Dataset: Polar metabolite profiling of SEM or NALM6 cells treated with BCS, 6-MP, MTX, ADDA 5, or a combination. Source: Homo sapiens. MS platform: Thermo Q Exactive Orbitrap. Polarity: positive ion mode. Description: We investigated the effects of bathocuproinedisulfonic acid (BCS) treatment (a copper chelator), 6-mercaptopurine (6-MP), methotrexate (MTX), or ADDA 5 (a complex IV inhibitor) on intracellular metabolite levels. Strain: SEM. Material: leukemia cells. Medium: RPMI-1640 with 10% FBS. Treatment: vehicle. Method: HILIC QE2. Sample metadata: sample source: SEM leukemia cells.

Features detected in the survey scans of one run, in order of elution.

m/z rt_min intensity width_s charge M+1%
93.021 3.55 1.4e5 17 - -
323.104 3.58 2.0e5 9 - -
164.101 3.60 3.1e5 112 - -
98.074 3.60 2.6e5 9 - -
112.095 3.60 2.2e5 17 - -
108.068 3.60 1.4e5 38 - -
164.143 3.60 1.4e5 39 - -
154.117 3.60 1.4e5 36 - -
71.060 3.60 1.4e5 15 - -
129.121 3.60 1.2e5 26 - -
452.927 3.63 7.2e5 31 - -
269.046 3.63 3.4e5 13 - -
114.068 3.63 2.7e5 10 - -
115.039 3.63 2.0e5 23 - -
206.066 3.63 1.6e5 29 - -
207.124 3.63 1.5e5 12 - -
147.055 3.63 9.9e4 16 - -
211.119 3.63 9.2e4 13 - -
99.079 3.65 1.2e6 9 - -
131.034 3.65 7.3e5 15 - -
124.093 3.65 4.7e5 41 - -
165.066 3.65 3.4e5 28 - -
144.065 3.65 2.5e5 35 - -
157.061 3.65 1.5e5 20 - -
82.053 3.67 1.2e6 15 - -
120.056 3.67 4.7e5 17 - -
199.983 3.67 3.6e5 32 - -
86.073 3.67 2.5e5 20 - -
109.063 3.67 1.8e5 43 - -
350.992 3.67 1.6e5 19 - -
179.027 3.67 1.4e5 42 - -
270.315 3.67 1.0e5 20 - -
668.971 3.67 9.9e4 9 - -
167.034 3.67 9.2e4 9 - -
143.081 3.70 1.1e6 9 - -
100.063 3.70 1.1e6 15 - -
101.035 3.70 1.1e6 16 - -
139.074 3.70 1.1e6 13 - -
76.039 3.70 1.1e6 16 - -
115.050 3.70 9.9e5 16 - -
111.066 3.70 7.5e5 32 - -
107.060 3.70 6.0e5 15 - -
99.068 3.70 3.9e5 32 - -
272.999 3.70 3.2e5 54 - -
138.085 3.70 2.6e5 35 - -
136.051 3.70 2.3e5 19 - -
211.071 3.70 2.2e5 28 - -
150.055 3.70 1.9e5 32 - -
150.086 3.70 1.5e5 44 - -
80.049 3.70 1.3e5 29 - -
179.112 3.70 1.2e5 13 - -
127.086 3.75 1.0e6 28 - -
316.041 3.75 1.0e6 60 1 18
171.076 3.75 1.0e6 33 - -
359.108 3.75 5.9e5 23 - -
186.076 3.75 5.6e5 25 - -
846.903 3.75 4.6e5 13 - -
412.936 3.75 2.8e5 52 - -
235.007 3.75 2.8e5 19 - -
260.113 3.75 2.7e5 22 - -
369.002 3.75 2.7e5 29 - -
113.075 3.75 2.6e5 9 - -
257.090 3.75 1.8e5 9 - -
790.620 3.75 1.8e5 16 - -
270.090 3.75 1.5e5 28 - -
470.031 3.75 1.5e5 10 - -
399.250 3.75 1.5e5 17 - -
382.069 3.75 1.3e5 12 - -
124.063 3.75 9.9e4 12 - -
174.076 3.77 6.4e5 17 - -
262.092 3.77 2.1e5 29 - -
433.330 3.77 1.5e5 97 - -
151.061 3.80 1.4e5 19 - -
327.008 3.80 1.0e5 14 - -
513.020 3.82 4.5e5 35 - -
256.263 3.82 1.6e5 91 - -
163.112 3.82 1.4e5 19 - -
449.968 3.84 3.8e5 61 - -
341.097 3.84 2.8e5 23 - -
199.027 3.84 2.3e5 22 - -
254.095 3.84 1.6e5 17 - -
230.066 3.87 4.2e5 20 - -
271.092 3.87 3.9e5 19 - -
258.074 3.87 2.5e5 17 - -
234.097 3.87 2.1e5 32 - -
246.060 3.87 1.9e5 25 - -
421.335 3.87 1.7e5 23 - -
359.054 3.87 1.6e5 23 - -
680.478 3.87 1.4e5 26 - -
341.036 3.87 1.4e5 13 - -
253.082 3.87 1.4e5 23 - -
111.493 3.87 1.3e5 58 - -
769.555 3.87 1.0e5 14 - -
154.050 3.89 4.9e5 26 - -
324.017 3.89 4.5e5 22 - -
214.071 3.89 4.4e5 70 - -
342.027 3.89 4.0e5 23 - -
255.097 3.89 3.3e5 29 - -
196.060 3.89 3.0e5 39 - -
191.164 3.89 1.9e5 94 - -
116.071 3.89 1.5e5 106 - -
169.061 3.89 1.3e5 19 - -
166.050 3.89 9.3e4 9 - -
124.083 3.92 8.6e5 7 - -
98.073 3.92 4.6e5 7 - -
125.092 3.92 3.1e5 10 - -
124.072 3.92 1.9e5 66 - -
236.114 3.92 1.4e5 9 - -
124.022 3.92 1.3e5 178 - -
232.119 3.92 1.3e5 9 - -
244.081 3.92 1.1e5 14 - -
130.061 3.94 2.3e5 57 - -
124.102 3.94 1.9e5 10 - -
166.117 3.94 1.4e5 16 - -
203.104 3.94 1.4e5 26 - -
98.079 3.94 1.4e5 7 - -
72.044 3.94 1.3e5 105 - -
257.113 3.94 1.3e5 17 - -
98.060 3.94 1.1e5 26 - -
209.055 3.94 1.1e5 9 - -
124.082 3.96 1.1e6 16 - -
306.006 3.99 1.7e5 19 - -
141.139 3.99 9.6e4 22 - -
252.107 4.01 3.6e5 20 - -
140.034 4.04 1.3e5 30 - -
150.112 4.06 2.8e5 22 - -
290.240 4.06 1.0e5 43 - -
104.071 4.08 6.4e5 27 - -
445.945 4.08 4.4e5 42 - -
428.951 4.08 3.2e5 26 - -
257.062 4.08 2.7e5 54 - -
184.072 4.08 2.3e5 16 - -
257.090 4.08 2.2e5 12 - -
270.096 4.08 1.9e5 44 - -
843.945 4.08 1.4e5 43 - -
89.996 4.08 1.3e5 10 - -
396.960 4.08 9.9e4 10 - -
420.956 4.11 1.1e5 22 - -
151.087 4.13 5.3e5 61 - -
215.066 4.13 2.0e5 45 - -
239.149 4.13 1.3e5 45 - -
257.058 4.13 9.3e4 12 - -
399.250 4.16 1.4e5 38 - -
668.971 4.16 1.1e5 25 - -
99.068 4.18 2.4e5 16 - -
124.124 4.18 1.9e5 19 - -
395.994 4.18 9.4e4 7 - -
124.083 4.21 9.9e5 23 - -
130.050 4.21 5.5e5 23 - -
187.071 4.21 1.9e5 25 - -
111.075 4.21 1.7e5 43 - -
241.064 4.23 9.2e5 6 - -
193.108 4.23 7.7e5 6 - -
128.082 4.23 7.5e5 6 - -
168.113 4.23 7.5e5 6 - -
194.104 4.23 6.7e5 7 - -
170.092 4.23 6.3e5 6 - -
208.119 4.23 6.1e5 7 - -
157.097 4.23 5.9e5 30 - -
162.076 4.23 5.5e5 45 - -
191.093 4.23 5.3e5 6 - -
141.077 4.23 5.0e5 6 - -
102.066 4.23 4.9e5 6 - -
131.082 4.23 4.9e5 6 - -
195.088 4.23 4.6e5 6 - -
209.103 4.23 4.5e5 9 - -
184.108 4.23 4.4e5 9 - -
145.097 4.23 4.3e5 9 - -
129.102 4.23 4.3e5 6 - -
178.098 4.23 3.7e5 10 - -
218.104 4.23 3.7e5 12 - -
101.107 4.23 3.6e5 10 - -
181.072 4.23 3.2e5 10 - -
236.114 4.23 3.1e5 10 - -
180.113 4.23 3.0e5 9 - -
144.113 4.23 2.9e5 10 - -
211.119 4.23 2.8e5 9 - -
156.113 4.23 2.8e5 6 - -
169.072 4.23 2.6e5 25 - -
203.093 4.23 2.3e5 16 - -
295.049 4.23 2.3e5 7 - -
207.087 4.23 2.2e5 12 - -
223.119 4.23 2.2e5 14 - -
141.102 4.23 2.2e5 10 - -
247.130 4.23 2.2e5 26 - -
222.135 4.23 2.2e5 19 - -
114.103 4.23 2.1e5 17 - -
135.080 4.23 2.1e5 61 - -
155.045 4.23 2.1e5 42 - -
162.103 4.23 2.1e5 12 - -
172.108 4.23 2.0e5 17 - -
139.061 4.23 2.0e5 20 - -
210.099 4.23 2.0e5 10 - -
151.061 4.23 2.0e5 65 - -
171.088 4.23 2.0e5 13 - -
194.092 4.23 1.9e5 10 - -
221.103 4.23 1.9e5 9 - -
244.119 4.23 1.8e5 10 - -
235.130 4.23 1.7e5 12 - -
214.108 4.23 1.7e5 19 - -
125.107 4.23 1.6e5 20 - -
110.060 4.23 1.5e5 81 - -
112.095 4.23 1.5e5 25 - -
238.130 4.23 1.5e5 10 - -
86.073 4.23 1.3e5 29 - -
124.102 4.23 1.3e5 25 - -
169.097 4.23 1.2e5 23 - -
230.103 4.23 1.2e5 17 - -
71.060 4.23 1.2e5 13 - -
159.066 4.23 1.2e5 10 - -
205.120 4.23 1.1e5 10 - -
160.087 4.23 1.1e5 13 - -
163.061 4.23 1.1e5 16 - -
119.060 4.23 9.6e4 19 - -
89.997 4.25 1.6e5 17 - -
285.053 4.25 9.7e4 27 - -
161.096 4.25 9.6e4 12 - -
178.159 4.25 9.5e4 14 - -
483.042 4.28 3.6e5 80 - -
112.039 4.28 2.6e5 36 - -
137.059 4.28 2.2e5 20 - -
842.950 4.28 2.0e5 43 - -
124.063 4.28 1.5e5 14 - -
178.123 4.28 1.3e5 46 - -
214.118 4.28 1.1e5 29 - -
217.108 4.30 1.1e5 14 - -
72.081 4.30 9.3e4 9 - -
102.091 4.33 1.3e5 126 - -
228.232 4.33 1.0e5 25 - -
100.076 4.35 1.1e5 49 - -
143.154 4.35 1.1e5 20 - -
126.074 4.37 1.1e5 39 - -
452.928 4.37 1.1e5 9 - -
484.046 4.37 1.1e5 16 - -
258.061 4.37 9.7e4 36 - -
841.948 4.40 4.1e5 19 - -
89.997 4.40 2.7e5 7 - -
303.070 4.40 2.6e5 25 - -
286.091 4.40 2.5e5 29 - -
281.099 4.40 2.1e5 25 - -
217.082 4.40 2.1e5 19 - -
199.071 4.40 1.9e5 33 - -
420.318 4.40 1.5e5 198 - -
746.568 4.40 1.1e5 19 - -
218.139 4.42 1.9e5 25 - -
98.068 4.42 1.7e5 26 - -
179.027 4.42 1.3e5 7 - -
97.040 4.42 1.2e5 46 - -
124.082 4.45 1.1e6 54 - -
482.051 4.45 7.6e5 100 - -
99.068 4.45 2.7e5 20 - -
327.118 4.45 1.4e5 26 - -
259.092 4.49 5.3e5 26 - -
244.081 4.49 1.5e5 62 - -
418.006 4.49 1.2e5 10 - -
128.034 4.52 1.6e5 20 - -
495.027 4.54 1.2e5 16 - -
139.106 4.54 1.2e5 10 - -
150.085 4.54 1.1e5 9 - -
124.099 4.54 1.1e5 13 - -
124.103 4.54 1.0e5 14 - -
109.063 4.54 9.6e4 19 - -
124.097 4.57 1.6e5 41 - -
506.043 4.57 9.9e4 12 - -
163.050 4.57 9.6e4 16 - -
241.081 4.59 2.7e5 36 - -
362.080 4.59 2.3e5 26 - -
338.341 4.59 1.1e5 48 - -
135.080 4.62 1.8e5 28 - -
178.159 4.62 1.2e5 42 - -
576.004 4.62 1.1e5 16 - -
177.113 4.64 1.2e6 6 - -
191.093 4.64 9.9e5 6 - -
123.067 4.64 9.6e5 6 - -
164.082 4.64 9.2e5 6 - -
205.108 4.64 9.0e5 7 - -
127.087 4.64 8.9e5 9 - -
188.093 4.64 8.8e5 6 - -
207.124 4.64 8.6e5 9 - -
170.092 4.64 8.5e5 6 - -
208.119 4.64 8.3e5 6 - -
194.104 4.64 8.1e5 6 - -
168.113 4.64 8.1e5 6 - -
139.087 4.64 7.6e5 6 - -
232.119 4.64 7.5e5 6 - -
189.113 4.64 7.5e5 6 - -
178.098 4.64 7.2e5 7 - -
267.043 4.64 7.1e5 12 - -
187.098 4.64 6.9e5 7 - -
162.103 4.64 6.6e5 9 - -
206.104 4.64 6.5e5 6 - -
204.124 4.64 6.3e5 17 - -
184.108 4.64 6.1e5 7 - -
135.066 4.64 6.0e5 6 - -
131.082 4.64 5.9e5 9 - -
294.054 4.64 5.7e5 7 - -
217.119 4.64 5.5e5 6 - -
182.092 4.64 5.5e5 7 - -
245.113 4.64 5.4e5 19 - -
214.109 4.64 5.3e5 9 - -
216.124 4.64 5.2e5 9 - -
209.103 4.64 5.2e5 9 - -
173.082 4.64 5.2e5 9 - -
467.031 4.64 5.1e5 9 - -
150.066 4.64 5.0e5 7 - -
142.061 4.64 5.0e5 14 - -
195.124 4.64 4.9e5 6 - -
218.103 4.64 4.9e5 6 - -
234.135 4.64 4.8e5 12 - -
236.114 4.64 4.7e5 13 - -
259.130 4.64 4.6e5 9 - -
168.077 4.64 4.6e5 6 - -
183.124 4.64 4.6e5 7 - -
195.088 4.64 4.5e5 9 - -
219.124 4.64 4.2e5 10 - -
223.119 4.64 4.2e5 12 - -
222.135 4.64 4.1e5 10 - -
229.119 4.64 4.0e5 9 - -
180.113 4.64 4.0e5 12 - -
177.077 4.64 3.9e5 7 - -
211.119 4.64 3.8e5 9 - -
278.086 4.64 3.7e5 16 - -
424.026 4.64 3.7e5 10 - -
203.093 4.64 3.7e5 12 - -
295.049 4.64 3.7e5 19 - -
129.066 4.64 3.6e5 28 - -
133.076 4.64 3.5e5 61 - -
266.023 4.64 3.4e5 7 - -
196.108 4.64 3.4e5 7 - -
243.135 4.64 3.3e5 9 - -
119.060 4.64 3.3e5 12 - -
233.114 4.64 3.3e5 10 - -
152.118 4.64 3.3e5 10 - -
230.103 4.64 3.3e5 16 - -
231.135 4.64 3.2e5 7 - -
180.077 4.64 3.1e5 14 - -
200.093 4.64 3.1e5 6 - -
247.130 4.64 3.1e5 16 - -
127.098 4.64 3.0e5 49 - -
182.104 4.64 3.0e5 9 - -
307.049 4.64 2.9e5 20 - -
179.129 4.64 2.8e5 19 - -
154.061 4.64 2.8e5 13 - -
191.129 4.64 2.7e5 19 - -
262.129 4.64 2.7e5 10 - -
238.130 4.64 2.7e5 14 - -
363.046 4.64 2.4e5 6 - -
224.114 4.64 2.2e5 20 - -
398.976 4.64 2.1e5 52 - -
147.067 4.64 2.1e5 9 - -
158.190 4.64 1.9e5 41 - -
359.108 4.64 1.8e5 28 - -
191.027 4.64 1.7e5 12 - -
396.961 4.64 1.7e5 14 - -
480.035 4.64 1.7e5 17 - -
152.093 4.64 1.7e5 38 - -
139.061 4.64 1.6e5 39 - -
491.983 4.66 1.5e5 26 - -
146.980 4.66 1.3e5 22 - -
796.619 4.66 9.9e4 19 - -
245.095 4.66 9.7e4 12 - -
99.068 4.71 2.3e5 25 - -
158.045 4.71 1.6e5 13 - -
154.117 4.71 9.8e4 12 - -
165.066 4.74 3.2e5 29 - -
169.072 4.74 1.3e5 29 - -
734.566 4.74 1.2e5 20 - -
414.034 4.76 3.6e5 35 - -
230.114 4.76 1.5e5 25 - -
420.956 4.76 1.3e5 58 - -
791.966 4.78 1.1e6 67 - -
793.962 4.78 2.9e5 10 - -
244.119 4.78 2.4e5 9 - -
319.049 4.78 1.8e5 23 - -
176.082 4.78 1.7e5 26 - -
491.032 4.78 1.5e5 23 - -
235.119 4.78 1.3e5 23 - -
228.124 4.78 1.2e5 23 - -
270.054 4.78 1.2e5 9 - -
163.112 4.78 1.0e5 30 - -
256.130 4.78 9.8e4 12 - -
120.066 4.83 1.0e6 17 - -
222.097 4.83 3.1e5 9 - -
184.060 4.83 3.0e5 43 - -
129.103 4.83 2.7e5 10 - -
365.993 4.83 1.6e5 45 - -
414.042 4.83 1.6e5 16 - -
180.065 4.86 2.6e5 25 - -
217.082 4.86 1.0e5 13 - -
227.048 4.86 1.0e5 12 - -
187.180 4.88 2.3e5 17 - -
518.044 4.93 5.2e5 69 1 20
491.983 4.93 1.1e5 10 - -
147.055 4.93 9.5e4 10 - -
363.046 4.93 9.4e4 13 - -
128.101 4.95 1.2e6 20 - -
126.101 4.95 1.2e6 16 - -
175.110 4.95 1.0e6 20 1 20
167.090 4.95 5.5e5 19 - -
231.097 4.95 5.2e5 38 - -
